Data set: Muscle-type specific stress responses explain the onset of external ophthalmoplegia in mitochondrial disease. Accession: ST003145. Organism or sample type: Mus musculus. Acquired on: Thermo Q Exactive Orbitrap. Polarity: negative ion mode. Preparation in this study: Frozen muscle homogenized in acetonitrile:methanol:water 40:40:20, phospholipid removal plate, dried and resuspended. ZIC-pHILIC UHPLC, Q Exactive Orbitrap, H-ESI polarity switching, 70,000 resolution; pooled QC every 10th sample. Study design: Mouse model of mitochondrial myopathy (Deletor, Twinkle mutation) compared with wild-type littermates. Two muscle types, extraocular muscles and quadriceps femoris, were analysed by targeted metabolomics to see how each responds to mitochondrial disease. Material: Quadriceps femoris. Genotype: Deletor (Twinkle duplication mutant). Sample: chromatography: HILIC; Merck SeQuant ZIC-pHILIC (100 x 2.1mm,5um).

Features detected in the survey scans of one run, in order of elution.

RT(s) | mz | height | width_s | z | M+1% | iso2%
493 | 143.046 | 6.5e5 | 11 | - | - | -
493 | 296.074 | 6.2e5 | 11 | - | - | -
493 | 149.046 | 3.4e5 | 8 | - | - | -
495 | 376.119 | 5.8e5 | 9 | - | - | -
496 | 60.010 | 1.0e6 | 6 | - | - | -
496 | 89.028 | 3.7e5 | 6 | - | - | -
497 | 121.030 | 1.4e6 | 116 | - | - | -
497 | 60.021 | 4.6e5 | 50 | - | - | -
499 | 165.041 | 3.8e5 | 22 | - | - | -
500 | 253.093 | 6.0e5 | 9 | - | - | -
502 | 60.980 | 8.0e6 | 9 | - | - | -
503 | 168.078 | 7.6e5 | 13 | - | - | -
503 | 135.971 | 3.3e5 | 19 | - | - | -
504 | 60.988 | 2.0e6 | 8 | - | - | -
507 | 114.056 | 3.5e6 | 5 | - | - | -
507 | 212.023 | 4.4e5 | 9 | - | - | -
511 | 784.155 | 7.8e5 | 13 | 1 | 29 | -
511 | 391.571 | 4.8e5 | 9 | - | - | -
512 | 114.056 | 5.4e6 | 8 | - | - | -
513 | 128.036 | 4.4e5 | 51 | - | - | -
513 | 187.109 | 3.4e5 | 9 | - | - | -
513 | 115.040 | 2.2e5 | 9 | - | - | -
513 | 135.971 | 2.2e5 | 7 | - | - | -
514 | 135.030 | 2.8e6 | 13 | - | - | -
514 | 151.061 | 1.7e6 | 13 | - | - | -
516 | 75.009 | 3.6e5 | 55 | - | - | -
517 | 89.022 | 5.2e5 | 10 | - | - | -
517 | 60.022 | 4.2e5 | 37 | - | - | -
517 | 89.047 | 3.2e5 | 54 | - | - | -
517 | 100.986 | 3.2e5 | 15 | - | - | -
518 | 167.013 | 3.9e5 | 17 | - | - | -
518 | 89.028 | 2.7e5 | 7 | - | - | -
519 | 80.917 | 7.6e5 | 14 | - | - | -
519 | 289.141 | 4.7e5 | 13 | - | - | -
519 | 293.046 | 3.3e5 | 9 | - | - | -
519 | 87.046 | 2.6e5 | 13 | - | - | -
520 | 61.005 | 4.5e6 | 5 | - | - | -
520 | 78.919 | 9.0e5 | 12 | - | - | -
523 | 586.097 | 3.5e6 | 9 | 1 | 20 | -
523 | 292.544 | 1.6e6 | 10 | - | - | -
524 | 282.084 | 5.2e5 | 14 | - | - | -
524 | 211.040 | 3.9e5 | 19 | - | - | -
524 | 252.066 | 3.6e5 | 14 | - | - | -
524 | 102.057 | 2.9e5 | 22 | - | - | -
528 | 181.029 | 3.0e6 | 10 | - | - | -
528 | 71.014 | 4.1e5 | 41 | - | - | -
530 | 341.172 | 6.7e5 | 7 | - | - | -
530 | 256.236 | 5.6e5 | 28 | - | - | -
530 | 59.985 | 5.1e5 | 84 | - | - | -
530 | 89.048 | 2.7e5 | 17 | - | - | -
532 | 222.099 | 4.8e6 | 10 | - | - | -
532 | 73.030 | 4.4e5 | 10 | - | - | -
533 | 59.014 | 2.9e6 | 36 | - | - | -
533 | 164.039 | 2.8e6 | 9 | - | - | -
533 | 161.057 | 2.8e5 | 8 | - | - | -
534 | 96.970 | 2.8e6 | 5 | - | - | -
534 | 160.098 | 4.0e5 | 5 | - | - | -
534 | 163.061 | 2.2e5 | 6 | - | - | -
535 | 101.025 | 2.7e6 | 10 | - | - | -
535 | 60.988 | 2.0e6 | 13 | - | - | -
535 | 220.119 | 1.2e6 | 9 | - | - | -
535 | 158.119 | 7.5e5 | 9 | - | - | -
535 | 99.046 | 5.9e5 | 9 | - | - | -
535 | 223.102 | 4.2e5 | 8 | - | - | -
536 | 346.120 | 1.0e6 | 10 | - | - | -
536 | 75.009 | 3.6e5 | 31 | - | - | -
538 | 135.030 | 4.1e6 | 5 | - | - | -
538 | 196.075 | 9.4e5 | 8 | - | - | -
538 | 146.082 | 4.1e5 | 13 | - | - | -
539 | 173.082 | 7.4e5 | 10 | - | - | -
539 | 238.093 | 1.9e5 | 5 | - | - | -
540 | 61.006 | 8.1e6 | 8 | - | - | -
540 | 60.991 | 2.8e6 | 14 | - | - | -
541 | 149.046 | 3.8e5 | 7 | - | - | -
541 | 303.058 | 2.9e5 | 9 | - | - | -
542 | 135.030 | 7.9e6 | 6 | 1 | 5 | -
543 | 173.093 | 2.4e6 | 12 | - | - | -
543 | 60.999 | 9.8e5 | 10 | - | - | -
543 | 197.022 | 5.3e5 | 7 | - | - | -
543 | 274.070 | 4.0e5 | 14 | - | - | -
543 | 143.108 | 1.8e5 | 14 | - | - | -
545 | 245.043 | 2.2e6 | 9 | - | - | -
545 | 335.050 | 6.6e5 | 6 | - | - | -
546 | 60.981 | 7.1e6 | 11 | - | - | -
546 | 215.033 | 5.3e6 | 12 | 1 | 5 | 29
546 | 202.998 | 2.1e5 | 6 | - | - | -
547 | 129.020 | 7.8e5 | 18 | - | - | -
548 | 60.980 | 7.4e6 | 17 | - | - | -
548 | 272.054 | 1.8e6 | 9 | - | - | -
548 | 116.036 | 3.8e5 | 8 | - | - | -
548 | 419.091 | 2.4e5 | 9 | - | - | -
549 | 274.051 | 6.3e5 | 8 | - | - | -
550 | 165.041 | 1.2e6 | 12 | - | - | -
550 | 191.020 | 1.2e6 | 18 | - | - | -
550 | 383.115 | 6.4e5 | 16 | - | - | -
550 | 147.030 | 5.2e5 | 6 | - | - | -
550 | 128.036 | 4.0e5 | 13 | - | - | -
552 | 139.985 | 2.6e6 | 8 | - | - | -
552 | 236.078 | 1.8e6 | 7 | - | - | -
552 | 191.068 | 9.2e5 | 8 | - | - | -
552 | 179.056 | 8.6e5 | 15 | - | - | -
552 | 145.014 | 2.3e5 | 14 | - | - | -
553 | 201.077 | 6.0e5 | 8 | - | - | -
553 | 203.093 | 5.1e5 | 12 | - | - | -
553 | 173.009 | 4.0e5 | 14 | - | - | -
553 | 102.057 | 3.1e5 | 11 | - | - | -
554 | 134.895 | 6.0e5 | 19 | - | - | -
554 | 131.046 | 3.6e5 | 8 | - | - | -
554 | 305.045 | 3.3e5 | 8 | - | - | -
554 | 237.125 | 2.7e5 | 22 | - | - | -
555 | 89.024 | 9.4e5 | 20 | - | - | -
556 | 275.092 | 4.9e5 | 6 | - | - | -
556 | 165.034 | 4.8e5 | 7 | - | - | -
559 | 59.014 | 2.7e6 | 14 | - | - | -
559 | 89.002 | 3.5e5 | 100 | - | - | -
560 | 89.003 | 3.1e5 | 15 | - | - | -
562 | 60.981 | 6.7e6 | 5 | - | - | -
563 | 61.005 | 3.7e6 | 5 | - | - | -
563 | 239.095 | 4.1e5 | 6 | - | - | -
564 | 61.006 | 7.4e6 | 9 | - | - | -
564 | 240.112 | 3.7e6 | 13 | - | - | -
564 | 60.998 | 1.4e6 | 10 | - | - | -
564 | 166.099 | 8.1e5 | 10 | - | - | -
564 | 719.363 | 5.6e5 | 6 | - | - | -
564 | 135.067 | 3.0e5 | 15 | - | - | -
566 | 141.551 | 6.9e5 | 6 | - | - | -
566 | 59.780 | 4.5e5 | 10 | - | - | -
566 | 101.025 | 2.2e5 | 8 | - | - | -
567 | 141.049 | 4.6e6 | 9 | - | - | -
567 | 168.078 | 3.3e6 | 13 | - | - | -
567 | 195.125 | 1.4e6 | 14 | - | - | -
567 | 125.001 | 1.0e6 | 17 | - | - | -
567 | 222.089 | 4.9e5 | 8 | - | - | -
567 | 157.124 | 4.7e5 | 31 | - | - | -
567 | 128.036 | 3.0e5 | 8 | - | - | -
568 | 61.006 | 7.7e6 | 5 | - | - | -
568 | 239.126 | 1.1e6 | 16 | - | - | -
568 | 239.131 | 7.1e5 | 9 | - | - | -
568 | 62.013 | 5.9e5 | 21 | - | - | -
568 | 248.969 | 3.1e5 | 8 | - | - | -
571 | 118.051 | 6.6e6 | 5 | - | - | -
571 | 397.159 | 1.0e6 | 9 | - | - | -
573 | 60.981 | 4.1e6 | 7 | - | - | -
573 | 60.981 | 4.1e6 | 7 | - | - | -
573 | 59.014 | 2.9e6 | 56 | - | - | -
573 | 61.044 | 8.4e5 | 21 | - | - | -
573 | 290.088 | 3.4e5 | 19 | - | - | -
574 | 157.037 | 2.3e6 | 9 | - | - | -
574 | 308.099 | 9.6e5 | 14 | - | - | -
574 | 421.195 | 8.1e5 | 15 | - | - | -
574 | 74.025 | 4.3e5 | 17 | - | - | -
574 | 211.002 | 3.2e5 | 9 | - | - | -
575 | 181.072 | 2.0e6 | 13 | - | - | -
575 | 72.009 | 7.5e5 | 13 | - | - | -
575 | 274.177 | 6.9e5 | 10 | - | - | -
575 | 103.041 | 3.4e5 | 16 | - | - | -
577 | 195.051 | 1.5e6 | 12 | - | - | -
577 | 147.030 | 4.8e5 | 13 | - | - | -
578 | 300.130 | 6.5e5 | 7 | - | - | -
578 | 87.046 | 2.2e5 | 9 | - | - | -
580 | 166.055 | 1.1e6 | 15 | - | - | -
580 | 203.093 | 2.8e5 | 5 | - | - | -
580 | 74.994 | 2.8e5 | 13 | - | - | -
581 | 124.007 | 2.4e6 | 5 | - | - | -
581 | 102.057 | 2.9e5 | 6 | - | - | -
582 | 165.041 | 1.9e6 | 9 | - | - | -
582 | 191.020 | 1.0e6 | 10 | - | - | -
582 | 298.115 | 6.6e5 | 5 | - | - | -
583 | 61.007 | 1.6e6 | 3 | - | - | -
583 | 60.979 | 4.7e5 | 19 | - | - | -
583 | 364.130 | 3.4e5 | 9 | - | - | -
584 | 159.067 | 5.3e5 | 10 | - | - | -
584 | 143.108 | 3.1e5 | 24 | - | - | -
585 | 126.003 | 3.0e6 | 3 | - | - | -
587 | 318.097 | 2.2e6 | 9 | - | - | -
588 | 381.111 | 1.3e6 | 7 | - | - | -
589 | 171.007 | 1.3e6 | 9 | - | - | -
589 | 506.125 | 4.4e5 | 5 | - | - | -
590 | 126.012 | 3.2e6 | 5 | - | - | -
590 | 61.044 | 9.2e5 | 41 | - | - | -
592 | 376.033 | 7.2e5 | 10 | - | - | -
592 | 91.023 | 5.0e5 | 49 | - | - | -
592 | 85.030 | 3.4e5 | 20 | - | - | -
594 | 124.003 | 3.9e6 | 12 | - | - | -
594 | 793.076 | 2.0e6 | 9 | 1 | 31 | 33
594 | 124.000 | 1.1e6 | 10 | - | - | -
594 | 128.008 | 3.5e5 | 5 | - | - | -
594 | 248.917 | 2.9e5 | 9 | - | - | -
595 | 624.069 | 6.0e6 | 10 | 1 | 19 | 25
595 | 79.957 | 5.7e6 | 8 | - | - | -
595 | 124.011 | 4.1e6 | 13 | - | - | -
595 | 749.087 | 3.5e6 | 10 | 1 | 32 | 34
595 | 374.037 | 3.2e6 | 14 | - | - | -
595 | 418.027 | 2.5e6 | 12 | - | - | -
595 | 123.972 | 2.2e6 | 20 | - | - | -
595 | 811.592 | 1.4e6 | 8 | 2 | 60 | -
595 | 293.012 | 1.4e6 | 10 | - | - | -
595 | 124.018 | 6.7e5 | 15 | - | - | -
595 | 55.452 | 5.9e5 | 8 | - | - | -
596 | 543.041 | 4.7e6 | 12 | 1 | 12 | 22
